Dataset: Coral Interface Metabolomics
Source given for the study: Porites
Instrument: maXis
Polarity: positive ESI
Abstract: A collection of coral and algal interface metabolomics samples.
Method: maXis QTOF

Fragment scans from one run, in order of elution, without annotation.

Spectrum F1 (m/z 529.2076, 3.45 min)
134.0495 (6), 136.0644 (25), 147.0595 (7), 247.0658 (5), 247.0970 (6), 248.0999 (12), 249.1067 (8), 260.1014 (12), 263.1138 (9), 265.1298 (9), 277.1267 (21), 278.1277 (5), 279.1359 (8), 292.1389 (14), 293.0258 (5), 293.1245 (6), 302.1314 (5), 303.1208 (7), 321.1199 (100), 322.1234 (30), 338.1446 (13), 366.1400 (6), 372.1362 (6), 376.1736 (6), 440.1967 (7), 455.2153 (11), 484.1872 (14), 495.1587 (6)

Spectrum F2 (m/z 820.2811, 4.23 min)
138.0480 (11), 255.2120 (10), 305.1295 (12), 330.2526 (12), 389.1843 (14), 403.7974 (11), 489.2997 (11), 526.3710 (23), 527.3823 (21), 528.3839 (12), 532.9041 (13), 540.1791 (12), 544.3919 (100), 545.3934 (52), 562.3996 (69), 562.4561 (15), 563.4026 (26), 563.4534 (11), 564.3997 (11), 625.3222 (11), 625.4515 (11), 627.3401 (12), 642.3492 (26), 643.3615 (14), 644.3579 (20), 723.1790 (11), 725.2011 (10), 742.3161 (13)

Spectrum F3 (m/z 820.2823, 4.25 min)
200.1285 (4), 270.0687 (5), 322.1131 (8), 526.3780 (24), 527.3860 (13), 544.3888 (100), 544.4597 (5), 545.3926 (35), 546.3934 (11), 547.4087 (6), 562.4009 (20), 563.4015 (17), 580.4077 (4), 593.3326 (4), 642.3553 (39), 643.3599 (13), 644.3544 (4), 720.2262 (4)

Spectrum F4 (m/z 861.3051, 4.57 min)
115.0607 (10), 158.0956 (9), 199.1426 (9), 235.0846 (9), 372.9341 (11), 439.2683 (10), 446.8206 (14), 447.0812 (10), 489.3001 (9), 562.3238 (9), 563.4299 (14), 564.4334 (46), 581.4369 (10), 582.3008 (10), 601.5583 (9), 662.4036 (15), 662.5298 (12), 663.4191 (14), 675.2693 (11), 676.7112 (11), 683.3813 (100), 684.3837 (32), 685.3854 (22), 698.4200 (9), 701.4014 (12), 702.3976 (11), 703.4091 (8), 739.1915 (10)

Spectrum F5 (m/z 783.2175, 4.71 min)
142.9278 (24), 147.0739 (23), 209.1540 (22), 232.1283 (16), 252.1755 (17), 305.1017 (19), 377.2382 (20), 434.9377 (16), 450.3053 (28), 455.2875 (32), 457.2987 (33), 469.3509 (17), 471.2844 (44), 472.2869 (38), 489.2988 (100), 490.2923 (42), 507.3073 (29), 582.3103 (17), 582.4507 (34), 593.2209 (16), 593.2548 (23), 605.2601 (18), 609.2491 (24), 667.2555 (17), 680.1542 (19), 701.3937 (83), 702.3886 (71), 703.3918 (17)

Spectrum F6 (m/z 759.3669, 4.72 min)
431.2842 (4), 433.3102 (4), 449.3025 (5), 450.3062 (7), 467.3149 (6), 563.4305 (7), 581.4420 (100), 582.4449 (32), 583.4448 (9), 599.4531 (7), 600.4568 (10), 679.4077 (14)

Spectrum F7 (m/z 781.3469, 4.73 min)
194.0779 (13), 266.1691 (13), 393.1474 (13), 449.3067 (21), 455.2913 (21), 456.2953 (21), 462.0456 (13), 467.4151 (14), 471.2818 (41), 472.2858 (20), 473.2950 (21), 485.3416 (13), 489.2953 (81), 490.2984 (21), 491.3088 (17), 507.3034 (17), 543.2559 (13), 565.2852 (17), 567.3126 (13), 581.4479 (27), 582.4494 (27), 587.2559 (18), 593.2481 (16), 611.2684 (18), 677.3267 (14), 701.3883 (100), 702.3908 (33), 703.4050 (15)

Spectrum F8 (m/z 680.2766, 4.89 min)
145.0937 (14), 149.0916 (13), 155.0782 (15), 159.1125 (38), 199.1412 (14), 227.1707 (14), 239.1776 (12), 241.1955 (13), 245.1852 (12), 253.1918 (15), 271.2059 (21), 275.1726 (12), 281.2802 (13), 297.2160 (12), 365.2316 (13), 366.1325 (18), 431.2926 (51), 432.2994 (15), 449.3026 (100), 450.3058 (29), 467.3148 (45), 468.3092 (21), 473.2997 (16), 502.3542 (19), 503.3530 (13), 507.3046 (20), 547.2807 (14), 600.3161 (13)

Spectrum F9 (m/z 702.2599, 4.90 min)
109.0841 (12), 142.9303 (13), 156.9480 (13), 285.2247 (13), 373.2031 (12), 431.2925 (12), 432.2862 (19), 468.3183 (25), 469.3332 (12), 471.2849 (19), 472.2975 (12), 481.2952 (11), 489.2950 (31), 491.2456 (11), 507.3081 (100), 508.3134 (31), 509.3144 (15), 521.3489 (13), 523.3251 (12), 525.3187 (41), 526.3223 (30), 526.3695 (13), 540.3395 (13), 600.3210 (13), 605.2711 (18), 620.2727 (11), 627.2594 (17), 632.2263 (13)

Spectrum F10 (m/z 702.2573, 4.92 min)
123.0355 (12), 157.0923 (14), 160.9352 (12), 183.7801 (11), 210.1067 (11), 301.1734 (11), 337.1009 (11), 359.1743 (11), 387.3237 (12), 394.2624 (11), 397.2174 (19), 439.0307 (12), 449.3010 (26), 450.2979 (11), 466.3411 (11), 471.2847 (12), 489.2983 (57), 490.3058 (16), 504.3651 (11), 507.3084 (96), 508.3102 (31), 509.3539 (13), 525.3145 (100), 526.3194 (12), 527.3127 (14), 557.2582 (12), 603.2291 (10), 624.3035 (10)

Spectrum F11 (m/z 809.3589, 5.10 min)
116.0909 (18), 244.8677 (19), 262.2480 (30), 263.2505 (23), 332.0267 (31), 350.0387 (100), 351.0012 (20), 351.0445 (48), 368.0450 (24), 431.1199 (18), 449.3075 (20), 475.3217 (22), 512.0905 (28), 530.1035 (27), 566.2858 (19), 598.2526 (18), 610.2476 (36), 612.2453 (19), 627.2975 (18), 628.1990 (20), 629.3126 (19), 632.2460 (18), 648.3113 (18), 659.2879 (18), 659.3795 (18), 660.2519 (17), 791.3514 (19), 809.3591 (22)

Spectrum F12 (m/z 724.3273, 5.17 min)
94.0626 (8), 146.0990 (10), 164.9165 (8), 233.0772 (8), 252.1850 (10), 263.2566 (17), 265.0011 (8), 281.0699 (8), 283.0183 (20), 284.0265 (8), 286.0274 (9), 306.0990 (10), 337.1046 (7), 347.1384 (8), 367.2398 (9), 427.0579 (62), 428.0626 (16), 431.2187 (8), 443.3397 (7), 445.0717 (100), 445.1309 (13), 446.0724 (31), 490.3027 (8), 527.2783 (9), 657.1884 (9), 687.0770 (8), 707.2916 (9), 724.3284 (10)

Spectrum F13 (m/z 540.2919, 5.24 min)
93.0569 (13), 94.0535 (10), 101.0483 (10), 101.0643 (10), 107.0725 (10), 117.0590 (11), 120.0461 (12), 123.0709 (13), 137.0432 (11), 167.0064 (11), 169.0964 (11), 184.0714 (11), 194.1112 (10), 196.1912 (10), 209.1197 (12), 226.1015 (11), 230.0795 (10), 262.2462 (100), 263.9522 (13), 267.1203 (13), 280.2576 (23), 292.9611 (11), 351.0720 (12), 352.2201 (10), 355.1548 (12), 405.1569 (11), 405.1969 (11), 464.3175 (11)

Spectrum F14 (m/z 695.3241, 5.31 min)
79.0408 (16), 95.0698 (14), 121.0436 (14), 122.0913 (13), 142.9277 (12), 175.1048 (14), 193.1170 (16), 203.0440 (14), 249.1603 (12), 263.1646 (12), 335.2275 (13), 364.3010 (12), 390.1535 (12), 407.3121 (19), 449.3414 (17), 450.3148 (13), 450.3462 (12), 467.3474 (37), 485.3631 (15), 486.3317 (14), 494.2810 (14), 503.3154 (15), 533.2570 (16), 557.2395 (14), 565.2960 (13), 565.3282 (22), 625.2574 (14), 695.3241 (100)

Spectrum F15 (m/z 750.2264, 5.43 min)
135.1067 (10), 142.9286 (18), 145.0892 (19), 149.1278 (11), 160.1141 (11), 161.0876 (19), 163.1029 (15), 255.2072 (13), 341.0688 (12), 417.3131 (50), 417.3954 (11), 418.3172 (28), 435.3180 (18), 436.3329 (14), 436.3634 (11), 437.3426 (14), 439.2977 (23), 445.0765 (11), 457.3049 (100), 458.3064 (61), 459.3170 (15), 475.3167 (19), 476.3198 (16), 572.2423 (16), 577.2558 (26), 636.2519 (11), 653.2275 (12), 712.3255 (12)

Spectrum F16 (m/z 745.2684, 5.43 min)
95.0388 (21), 107.0791 (25), 121.0556 (32), 135.0674 (32), 147.1084 (30), 149.1157 (23), 159.1084 (30), 161.0876 (20), 163.0995 (45), 177.1177 (25), 189.1230 (23), 231.1963 (21), 255.2073 (25), 271.2017 (22), 295.2416 (34), 367.2971 (61), 368.2996 (28), 417.3138 (89), 418.3147 (57), 419.3237 (26), 435.3245 (100), 436.3300 (58), 439.2903 (32), 457.3013 (33), 471.3538 (27), 515.2857 (26), 533.2853 (47), 569.3406 (30)

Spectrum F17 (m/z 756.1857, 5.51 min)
110.0372 (10), 135.1045 (9), 142.9297 (100), 144.9240 (9), 145.0913 (9), 163.1015 (20), 203.1332 (8), 227.1730 (8), 243.1755 (8), 257.2137 (8), 260.0910 (8), 296.2538 (8), 368.2962 (11), 381.2646 (8), 417.3151 (25), 418.3172 (10), 419.3214 (9), 457.3120 (19), 458.3192 (19), 460.3023 (8), 465.8653 (14), 493.2965 (9), 554.3393 (9), 577.2560 (85), 578.2574 (35), 579.2609 (27), 595.2667 (18), 597.2891 (11)

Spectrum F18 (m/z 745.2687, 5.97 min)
122.0561 (9), 133.0556 (9), 145.0881 (18), 149.1205 (10), 161.0894 (21), 163.1013 (17), 175.0940 (9), 175.1363 (12), 201.1567 (13), 229.1484 (9), 255.2037 (10), 293.2161 (12), 295.2393 (9), 311.2285 (10), 367.2934 (25), 404.2927 (9), 417.3121 (100), 418.3173 (34), 435.3225 (89), 436.3271 (31), 437.3311 (15), 452.3497 (17), 453.3439 (12), 457.3054 (41), 516.2782 (9), 533.2923 (23), 534.2975 (13), 550.3228 (18)

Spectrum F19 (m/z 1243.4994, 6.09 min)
87.9207 (6), 95.0388 (6), 121.0545 (8), 135.0672 (8), 139.0683 (9), 163.1020 (10), 201.1528 (7), 215.1388 (8), 231.1601 (8), 297.1130 (8), 367.1462 (12), 399.2923 (7), 417.3134 (27), 418.3167 (14), 419.3200 (7), 435.3260 (12), 451.2524 (7), 465.2601 (8), 516.2864 (8), 533.2933 (100), 534.2963 (42), 535.2903 (17), 551.3055 (12), 552.3020 (9), 575.2612 (7), 613.2567 (8), 614.2586 (7), 615.2438 (9)

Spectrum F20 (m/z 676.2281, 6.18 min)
92.0318 (15), 135.1069 (12), 137.0829 (9), 142.9288 (100), 143.1372 (11), 144.9251 (14), 147.1054 (9), 160.9405 (11), 221.1728 (10), 255.2092 (12), 325.1862 (10), 349.2422 (9), 357.1396 (9), 361.2046 (11), 384.3295 (10), 446.9682 (14), 453.3367 (9), 458.3064 (11), 475.2484 (11), 475.3241 (13), 477.3533 (8), 547.5600 (9), 569.1802 (10), 595.2687 (80), 596.2723 (31), 597.2703 (11), 598.2756 (14), 618.3240 (9)

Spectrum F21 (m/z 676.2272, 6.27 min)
129.0548 (13), 135.0721 (9), 142.9288 (100), 144.9260 (9), 160.9428 (9), 184.0687 (7), 255.2088 (9), 294.2349 (8), 369.1738 (10), 371.2162 (7), 381.0547 (8), 405.3528 (9), 419.3146 (9), 435.3234 (9), 453.3319 (6), 456.3673 (7), 458.3087 (6), 460.3209 (8), 467.2990 (6), 476.3179 (6), 499.1456 (6), 570.2043 (6), 595.2668 (83), 595.3504 (8), 596.2744 (38), 596.3528 (8), 597.2706 (13), 598.2594 (7)

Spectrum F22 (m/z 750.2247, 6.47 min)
109.0902 (11), 120.9474 (10), 149.1206 (17), 161.0841 (10), 163.1023 (12), 164.9072 (12), 171.1109 (13), 193.0711 (9), 231.1680 (15), 233.0742 (9), 328.1715 (9), 368.8225 (10), 401.2410 (10), 417.3126 (43), 418.3163 (18), 435.3229 (12), 436.3291 (13), 437.3235 (10), 439.2960 (14), 440.2938 (9), 457.3070 (100), 458.3051 (16), 459.2964 (9), 468.4341 (10), 475.3142 (16), 577.2499 (13), 697.1998 (15), 705.1023 (9)

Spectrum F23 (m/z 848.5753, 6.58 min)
86.0811 (8), 93.9778 (8), 104.0950 (34), 105.0990 (11), 142.9278 (7), 164.9114 (7), 223.0835 (8), 318.8612 (11), 383.3164 (6), 407.3363 (6), 417.3083 (8), 437.5243 (8), 445.2648 (17), 446.2669 (9), 482.3708 (7), 504.0427 (9), 504.3422 (100), 505.2707 (6), 505.3488 (23), 547.1360 (7), 578.2576 (7), 621.0992 (9), 636.3309 (6), 639.1019 (9), 661.2102 (8), 697.1898 (12), 699.2133 (6), 808.9918 (12)

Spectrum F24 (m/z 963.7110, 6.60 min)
104.0966 (8), 142.9302 (7), 175.1259 (13), 176.1270 (9), 189.1140 (7), 249.9644 (7), 311.0612 (7), 344.2188 (7), 347.6647 (7), 358.8091 (7), 372.2204 (7), 374.2390 (16), 461.1360 (7), 471.1659 (7), 482.3594 (100), 483.3596 (34), 484.3656 (7), 496.3700 (13), 504.3412 (19), 510.8806 (7), 539.2925 (9), 612.3223 (7), 616.2490 (7), 815.3083 (7), 821.0992 (7), 822.1223 (7), 950.1854 (7), 963.7166 (15)

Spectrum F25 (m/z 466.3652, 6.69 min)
63.9356 (9), 70.0531 (11), 76.8852 (7), 97.0164 (9), 116.1060 (7), 120.9278 (5), 121.0394 (5), 149.8597 (10), 150.0592 (83), 152.0653 (5), 163.0710 (9), 168.0691 (100), 169.0732 (8), 169.0939 (7), 170.0803 (10), 185.0276 (10), 188.1504 (9), 208.1435 (7), 208.8094 (6), 249.1230 (8), 261.0987 (10), 302.1371 (9), 354.9378 (4), 387.1873 (12), 431.0872 (8), 448.3525 (13), 466.3655 (43)

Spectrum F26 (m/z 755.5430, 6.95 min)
55.9859 (4), 142.9291 (12), 303.1882 (4), 371.2544 (100), 372.2575 (21), 389.2635 (82), 390.2678 (33), 393.2302 (5), 418.3238 (6), 457.3065 (4), 487.5910 (5), 577.2549 (15), 578.2590 (10), 578.3552 (4)

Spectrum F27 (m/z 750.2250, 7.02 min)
123.0710 (6), 142.9301 (9), 159.1043 (7), 177.1184 (6), 181.0952 (6), 191.1673 (6), 231.1802 (7), 299.7850 (7), 417.3102 (18), 418.3224 (20), 419.3171 (9), 436.3286 (14), 439.2954 (13), 457.3062 (100), 458.3092 (14), 459.3200 (8), 475.3147 (20), 475.3559 (6), 476.3186 (15), 483.6968 (7), 485.6836 (8), 486.6523 (7), 555.2728 (11), 577.2581 (10), 617.0293 (6), 621.2335 (6), 626.2775 (6), 697.2390 (8)

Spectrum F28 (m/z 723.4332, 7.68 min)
161.1346 (9), 167.1194 (9), 188.0956 (8), 197.0820 (13), 215.1826 (9), 281.2267 (7), 296.9486 (8), 337.1010 (12), 346.1725 (9), 352.2573 (6), 352.3244 (6), 356.9138 (8), 362.1568 (8), 371.1649 (8), 373.2095 (100), 373.7253 (6), 374.2108 (26), 377.1842 (7), 383.1725 (7), 395.2628 (7), 397.1779 (6), 408.1833 (11), 469.1400 (6), 478.3079 (6), 490.2882 (13), 525.2637 (9), 527.2611 (7), 684.0376 (6)

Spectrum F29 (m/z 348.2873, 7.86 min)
85.0531 (13), 95.0699 (25), 105.0578 (13), 109.0495 (24), 109.0903 (13), 110.0559 (15), 119.0246 (11), 123.0711 (20), 124.0676 (15), 127.0616 (14), 135.0687 (12), 136.0744 (10), 137.1246 (11), 137.1759 (14), 146.9848 (11), 148.0737 (20), 153.0868 (15), 160.0765 (19), 165.1005 (16), 177.1178 (13), 179.1357 (100), 185.1248 (13), 206.1321 (20), 230.1338 (11), 290.1473 (11), 293.2079 (24), 295.1326 (11), 332.2645 (11)

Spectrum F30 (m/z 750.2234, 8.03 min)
97.0557 (16), 107.0732 (15), 142.9337 (14), 187.1457 (14), 199.1374 (15), 251.1764 (15), 266.1664 (14), 296.2440 (14), 316.7770 (15), 352.2281 (21), 372.7365 (33), 374.7309 (34), 383.7805 (17), 417.3201 (30), 418.3147 (21), 427.7276 (17), 428.6982 (15), 429.7339 (19), 430.6964 (47), 434.6982 (31), 439.2913 (20), 439.3734 (14), 457.3065 (100), 457.8729 (16), 458.3161 (18), 473.3248 (14), 475.3130 (22), 553.3950 (14)
